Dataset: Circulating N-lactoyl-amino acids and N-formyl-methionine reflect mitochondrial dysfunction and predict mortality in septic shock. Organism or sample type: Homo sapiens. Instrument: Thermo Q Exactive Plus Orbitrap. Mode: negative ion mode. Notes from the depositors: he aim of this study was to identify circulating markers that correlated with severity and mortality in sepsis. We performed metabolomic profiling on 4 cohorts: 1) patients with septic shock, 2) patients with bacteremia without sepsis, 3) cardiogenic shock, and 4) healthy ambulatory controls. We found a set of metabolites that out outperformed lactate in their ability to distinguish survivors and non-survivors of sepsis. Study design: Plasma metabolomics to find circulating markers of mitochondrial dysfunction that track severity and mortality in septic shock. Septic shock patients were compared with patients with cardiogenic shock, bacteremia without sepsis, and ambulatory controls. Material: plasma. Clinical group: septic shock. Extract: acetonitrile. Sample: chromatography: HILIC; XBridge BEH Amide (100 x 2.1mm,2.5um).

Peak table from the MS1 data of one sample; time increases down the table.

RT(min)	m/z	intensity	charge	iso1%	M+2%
3.83	305.070	1.0e6	-	-	-
3.83	181.072	9.2e5	-	-	-
3.83	144.013	6.8e5	-	-	-
3.83	135.895	6.6e5	-	-	-
3.83	197.046	4.9e5	-	-	-
3.83	229.120	4.8e5	-	-	-
3.83	623.344	4.6e5	1	34	-
3.83	273.146	4.3e5	-	-	-
3.83	152.884	3.8e5	-	-	-
3.83	116.929	3.6e5	-	-	-
3.83	132.900	3.1e5	-	-	-
3.83	465.060	3.1e5	-	-	-
3.83	227.104	3.0e5	-	-	-
3.83	660.362	2.9e5	-	-	-
3.83	229.049	2.9e5	-	-	-
3.83	270.798	2.8e5	-	-	-
3.83	137.892	2.5e5	-	-	-
3.83	208.845	2.0e5	-	-	-
3.83	186.114	1.9e5	-	-	-
3.83	300.019	1.6e5	-	-	-
3.83	343.140	1.6e5	-	-	-
3.83	220.061	1.6e5	-	-	-
3.83	231.046	1.6e5	-	-	-
3.83	476.183	1.6e5	-	-	-
3.83	179.038	1.4e5	-	-	-
3.83	253.093	1.4e5	-	-	-
3.83	212.840	1.2e5	-	-	-
3.83	579.043	1.2e5	-	-	-
3.83	326.760	1.2e5	-	-	-
3.83	222.968	1.2e5	-	-	-
3.83	467.057	1.0e5	-	-	-
3.83	480.178	1.0e5	-	-	-
3.83	389.138	9.8e4	-	-	-
3.83	347.065	8.6e4	-	-	-
3.83	286.772	8.0e4	-	-	-
3.83	235.069	7.5e4	-	-	-
3.83	328.757	7.2e4	-	-	-
3.83	219.037	6.9e4	-	-	-
3.85	121.051	6.1e5	-	-	-
3.85	193.035	4.5e5	-	-	-
